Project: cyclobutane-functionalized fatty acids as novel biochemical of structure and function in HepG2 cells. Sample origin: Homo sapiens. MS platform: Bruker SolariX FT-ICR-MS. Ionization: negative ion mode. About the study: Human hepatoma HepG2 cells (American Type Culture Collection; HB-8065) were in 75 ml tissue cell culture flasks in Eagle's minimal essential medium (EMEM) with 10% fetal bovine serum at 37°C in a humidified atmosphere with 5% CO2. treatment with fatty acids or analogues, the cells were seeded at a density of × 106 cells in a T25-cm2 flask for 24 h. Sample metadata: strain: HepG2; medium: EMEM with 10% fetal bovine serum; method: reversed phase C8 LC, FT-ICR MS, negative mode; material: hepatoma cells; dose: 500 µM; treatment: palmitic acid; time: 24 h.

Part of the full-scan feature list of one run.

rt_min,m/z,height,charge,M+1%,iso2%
22.40,850.539,8.9e4,-,-,-
22.42,832.590,1.3e5,-,-,-
22.46,671.069,1.3e5,-,-,-
22.54,777.530,1.1e5,-,-,-
22.55,830.550,8.7e4,-,-,-
22.55,402.298,7.9e4,-,-,-
22.57,746.537,1.2e5,-,-,-
22.57,806.592,7.9e4,-,-,-
22.58,833.591,1.0e5,-,-,-
22.58,1564.074,9.6e4,-,-,-
22.63,749.500,1.2e5,-,-,-
22.66,802.540,8.4e4,-,-,-
22.84,769.484,9.3e4,-,-,-
22.84,808.578,7.3e4,-,-,-
22.87,827.085,1.1e5,-,-,-
22.97,805.466,9.0e4,-,-,-
23.08,793.484,1.2e5,-,-,-
23.12,745.534,8.5e4,-,-,-
23.18,824.524,9.2e4,-,-,-
23.21,297.278,1.0e5,-,-,-
23.24,671.068,1.0e5,-,-,-
23.24,722.482,8.9e4,-,-,-
23.24,258.186,6.4e4,-,-,-
23.32,745.534,9.6e4,-,-,-
23.39,268.537,7.3e4,-,-,-
23.41,776.513,1.4e5,-,-,-
23.41,805.540,1.1e5,-,-,-
23.47,802.542,1.2e5,-,-,-
23.48,1662.988,6.9e4,-,-,-
23.48,258.186,6.8e4,-,-,-
23.54,805.580,9.0e4,-,-,-
23.64,297.278,9.3e4,-,-,-
23.64,428.770,7.5e4,-,-,-
23.66,268.537,6.9e4,-,-,-
23.69,856.587,8.5e4,-,-,-
23.70,671.068,9.8e4,-,-,-
23.75,808.578,9.3e4,-,-,-
23.76,658.432,9.9e4,-,-,-
23.82,780.548,1.0e5,-,-,-
23.82,277.851,9.3e4,-,-,-
23.82,734.460,8.5e4,-,-,-
23.87,734.538,1.1e5,-,-,-
23.91,876.551,9.3e4,-,-,-
23.93,832.576,1.3e5,-,-,-
23.93,802.542,1.3e5,-,-,-
23.97,756.465,9.0e4,-,-,-
24.05,872.515,1.2e5,-,-,-
24.05,719.472,1.1e5,-,-,-
24.06,805.540,1.1e5,-,-,-
24.08,627.444,8.9e4,-,-,-
24.11,721.486,1.3e5,-,-,-
24.14,827.084,1.4e5,-,-,-
24.14,877.191,1.3e5,-,-,-
24.18,734.538,1.3e5,-,-,-
24.20,732.447,1.2e5,-,-,-
24.21,802.543,1.3e5,-,-,-
24.24,1084.629,1.0e5,-,-,-
24.24,627.443,1.0e5,-,-,-
24.24,244.170,9.5e4,-,-,-
24.30,804.577,1.3e5,-,-,-
24.30,734.538,1.0e5,-,-,-
24.30,429.778,8.2e4,-,-,-
24.36,799.530,1.1e5,-,-,-
24.39,1622.979,1.1e5,1,102,-
24.44,297.278,1.1e5,-,-,-
24.44,856.586,1.1e5,-,-,-
24.45,804.526,7.4e4,-,-,-
24.47,953.510,1.3e5,-,-,-
24.47,442.769,1.2e5,-,-,-
24.47,417.778,7.2e4,-,-,-
24.48,177.120,8.2e4,-,-,-
24.53,228.834,9.6e4,-,-,-
24.54,861.480,1.1e5,-,-,-
24.57,430.786,7.7e4,-,-,-
24.58,853.558,1.1e5,-,-,-
24.58,734.537,9.9e4,-,-,-
24.64,786.501,1.3e5,-,-,-
24.66,924.602,1.1e5,-,-,-
24.66,875.532,1.0e5,-,-,-
24.70,826.519,8.0e4,-,-,-
24.72,297.278,9.9e4,-,-,-
24.76,249.182,1.2e5,3,53,-
24.78,278.188,1.3e5,3,47,-
24.82,746.481,1.2e5,-,-,-
24.82,749.555,1.1e5,-,-,-
24.82,685.467,1.0e5,-,-,-
24.84,714.483,1.2e5,-,-,-
24.84,646.441,9.8e4,-,-,-
24.87,981.099,1.2e5,-,-,-
24.87,381.263,7.6e4,-,-,-
24.91,849.528,1.3e5,-,-,-
24.93,1652.010,1.3e5,-,-,-
24.93,262.852,1.3e5,3,58,-
24.93,686.495,1.1e5,-,-,-
24.99,732.466,1.2e5,-,-,-
25.00,952.207,1.2e5,-,-,-
25.02,854.559,8.0e4,-,-,-
25.03,582.485,1.4e5,-,-,-
25.03,711.506,1.3e5,-,-,-
25.03,774.510,1.2e5,-,-,-
